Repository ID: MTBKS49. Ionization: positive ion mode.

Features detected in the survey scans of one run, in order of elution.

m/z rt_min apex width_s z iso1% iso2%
342.995 1.69 4.4e1 4 - - -
408.997 1.69 4.2e1 5 - - -
452.852 1.69 4.1e1 3 - - -
141.961 1.70 1.9e2 11 1 9 -
211.965 1.70 1.2e2 8 - - -
341.003 1.70 9.1e1 7 - - -
487.026 1.70 6.0e1 9 - - -
214.971 1.70 4.8e1 9 - - -
501.045 1.70 4.7e1 5 - - -
185.974 1.71 7.4e1 8 - - -
229.977 1.71 6.2e1 3 - - -
182.968 1.72 7.4e1 7 - - -
360.142 1.73 6.1e1 3 - - -
133.061 1.73 5.2e1 11 - - -
545.130 1.73 2.1e2 3 2 51 -
546.132 1.73 1.3e2 3 1 37 -
184.987 1.74 2.1e2 11 - - -
101.967 1.74 1.1e2 10 - - -
297.081 1.74 6.9e1 5 - - -
147.939 1.74 5.2e1 12 - - -
154.970 1.75 4.9e1 9 - - -
707.188 1.78 1.2e2 3 2 52 -
381.000 1.78 1.0e2 6 - - -
229.155 1.78 6.1e1 8 - - -
382.993 1.78 4.4e1 6 - - -
218.970 1.79 1.4e2 6 - - -
366.982 1.79 1.3e2 9 1 17 -
220.962 1.79 8.4e1 8 - - -
319.991 1.79 6.9e1 5 - - -
410.015 1.79 6.2e1 5 - - -
424.107 1.79 6.2e1 6 - - -
226.988 1.79 5.7e1 10 - - -
461.897 1.79 4.5e1 8 - - -
540.909 1.79 4.3e1 5 - - -
290.981 1.80 1.4e2 7 1 28 -
189.959 1.80 8.1e1 5 - - -
417.864 1.80 6.8e1 7 - - -
422.860 1.80 5.9e1 7 - - -
229.158 1.80 5.5e1 10 - - -
419.028 1.80 4.9e1 3 - - -
406.000 1.80 4.9e1 5 - - -
113.035 1.80 4.3e1 5 - - -
385.129 1.81 8.6e1 4 - - -
418.858 1.81 6.8e1 6 - - -
406.008 1.81 4.7e1 7 - - -
175.986 1.81 4.4e1 8 - - -
411.016 1.82 1.6e2 6 - - -
939.187 1.82 1.4e2 3 1 37 -
308.981 1.82 6.8e1 7 - - -
305.995 1.82 6.1e1 6 - - -
383.049 1.82 4.4e1 3 - - -
409.004 1.83 1.1e2 6 - - -
257.007 1.83 8.4e1 8 - - -
482.109 1.83 8.0e1 5 - - -
312.134 1.83 6.7e1 4 - - -
689.703 1.83 5.1e1 3 - - -
419.863 1.83 4.9e1 4 - - -
213.976 1.84 2.2e2 7 - - -
298.568 1.84 1.5e2 4 - - -
219.975 1.84 8.6e1 8 - - -
322.991 1.84 5.2e1 3 - - -
743.062 1.84 5.0e1 4 - - -
287.979 1.84 4.8e1 3 - - -
346.053 1.84 4.4e1 3 - - -
346.934 1.84 4.4e1 6 - - -
327.001 1.84 4.2e1 6 - - -
466.924 1.84 4.2e1 5 - - -
538.132 1.84 2.1e2 3 1 22 17
165.056 1.84 1.6e2 5 - - -
285.978 1.84 1.6e2 7 - - -
241.157 1.84 1.6e2 7 - - -
298.565 1.84 1.5e2 5 - - -
254.984 1.84 1.5e2 7 - - -
308.581 1.84 1.2e2 3 - - -
275.563 1.84 1.2e2 4 2 29 -
335.039 1.84 1.2e2 4 - - -
669.085 1.84 1.1e2 4 1 38 -
409.090 1.84 1.1e2 3 - - -
136.077 1.84 8.3e1 5 - - -
336.038 1.84 8.0e1 5 - - -
666.078 1.84 7.3e1 3 1 59 -
381.094 1.84 5.2e1 4 - - -
357.072 1.84 5.1e1 3 - - -
269.564 1.84 5.1e1 3 - - -
623.170 1.84 5.0e1 3 - - -
410.008 1.84 4.9e1 3 - - -
564.155 1.84 4.3e1 3 - - -
361.007 1.84 4.2e1 4 - - -
222.957 1.84 4.1e1 6 - - -
216.985 1.85 9.4e1 7 - - -
420.862 1.85 8.4e1 7 - - -
143.997 1.85 8.0e1 7 - - -
406.209 1.85 6.6e1 3 - - -
414.864 1.85 5.7e1 4 - - -
281.053 1.85 5.6e1 8 - - -
344.914 1.85 5.3e1 6 - - -
581.948 1.85 4.8e1 6 - - -
328.130 1.85 4.5e1 4 - - -
166.072 1.86 9.5e1 5 - - -
298.085 1.86 4.2e1 3 - - -
362.090 1.90 9.3e1 3 - - -
138.981 1.90 5.2e1 9 - - -
784.295 1.92 6.3e1 4 - - -
778.307 1.92 5.6e1 3 - - -
550.180 1.93 1.1e2 9 1 37 -
122.070 1.93 9.4e1 8 - - -
726.242 1.94 6.1e1 3 - - -
430.037 1.95 6.8e1 4 - - -
428.040 1.95 1.8e2 4 - - -
425.028 1.95 1.6e2 3 - - -
505.992 1.95 1.5e2 4 - - -
511.988 1.95 1.2e2 3 - - -
265.984 1.95 1.1e2 4 - - -
670.054 1.95 5.0e1 4 - - -
672.047 1.95 4.4e1 3 - - -
147.051 1.96 2.0e2 5 - - -
583.172 1.96 1.1e2 3 - - -
164.077 1.96 5.6e1 6 - - -
267.977 1.96 5.4e1 3 - - -
291.177 1.96 5.0e1 4 - - -
584.165 1.96 4.8e1 3 - - -
116.073 1.99 4.3e1 5 - - -
133.107 2.00 1.2e2 10 - - -
297.083 2.00 5.1e1 7 - - -
284.102 2.00 4.7e1 4 - - -
152.057 2.00 5.5e1 5 - - -
308.090 2.01 5.8e1 14 - - -
147.943 2.01 4.9e1 7 - - -
626.023 2.02 4.8e1 3 - - -
186.973 2.03 1.5e2 9 - - -
241.155 2.03 9.2e1 14 - - -
140.036 2.04 1.4e2 4 - - -
139.989 2.05 7.7e1 38 - - -
133.977 2.05 4.2e1 19 - - -
141.960 2.06 1.6e2 14 - - -
114.960 2.06 7.7e1 33 - - -
297.086 2.06 6.0e1 45 - - -
460.234 2.06 5.4e1 6 - - -
137.060 2.06 4.2e1 7 - - -
142.993 2.07 5.1e1 14 - - -
186.976 2.08 1.4e2 4 - - -
147.943 2.08 6.7e1 3 - - -
297.081 2.09 5.3e1 4 - - -
177.056 2.09 4.8e1 13 - - -
125.965 2.09 4.6e1 5 - - -
140.996 2.10 1.5e2 31 - - -
137.967 2.10 4.8e1 28 - - -
138.980 2.11 8.3e1 12 - - -
195.070 2.11 7.0e1 4 - - -
380.847 2.11 4.2e1 10 - - -
124.041 2.13 6.4e1 4 - - -
236.937 2.14 4.8e1 4 - - -
289.021 2.15 7.3e1 6 - - -
241.466 2.15 5.1e1 4 - - -
383.934 2.15 5.0e1 5 - - -
335.922 2.15 4.7e1 5 - - -
382.938 2.16 1.8e2 5 - - -
241.935 2.16 1.3e2 6 - - -
247.928 2.16 1.3e2 3 - - -
286.938 2.16 1.2e2 4 - - -
240.929 2.16 1.1e2 6 - - -
284.961 2.16 9.8e1 4 - - -
342.926 2.16 9.3e1 4 - - -
377.936 2.16 8.3e1 5 - - -
388.932 2.16 7.4e1 4 - - -
294.943 2.16 6.5e1 4 - - -
481.109 2.16 6.4e1 5 - - -
307.076 2.16 5.8e1 4 - - -
472.939 2.16 5.5e1 5 - - -
401.929 2.16 5.4e1 3 - - -
310.967 2.16 4.5e1 4 - - -
292.942 2.16 1.5e2 4 - - -
144.006 2.16 1.4e2 5 - - -
197.931 2.16 1.4e2 5 - - -
163.993 2.16 9.5e1 4 - - -
374.909 2.16 9.4e1 4 - - -
240.466 2.16 9.3e1 4 - - -
479.933 2.16 7.8e1 5 - - -
336.929 2.16 7.0e1 4 - - -
372.909 2.16 6.5e1 5 - - -
277.959 2.16 5.8e1 5 - - -
376.905 2.16 5.4e1 5 - - -
511.039 2.16 5.0e1 4 - - -
142.301 2.16 4.4e1 3 - - -
178.993 2.16 4.1e1 17 - - -
124.984 2.17 1.6e2 5 - - -
514.047 2.17 8.7e1 4 - - -
169.967 2.17 8.6e1 4 - - -
199.930 2.17 7.3e1 6 - - -
258.937 2.17 6.9e1 5 - - -
385.946 2.17 4.7e1 5 - - -
142.774 2.17 4.1e1 3 - - -
512.036 2.18 5.3e1 3 - - -
419.049 2.19 1.1e2 7 - - -
321.052 2.19 7.5e1 4 - - -
153.054 2.20 4.6e1 5 - - -
141.961 2.22 1.5e2 18 - - -
182.964 2.22 6.6e1 24 - - -
323.065 2.23 1.4e2 4 - - -
140.955 2.23 6.1e1 15 - - -
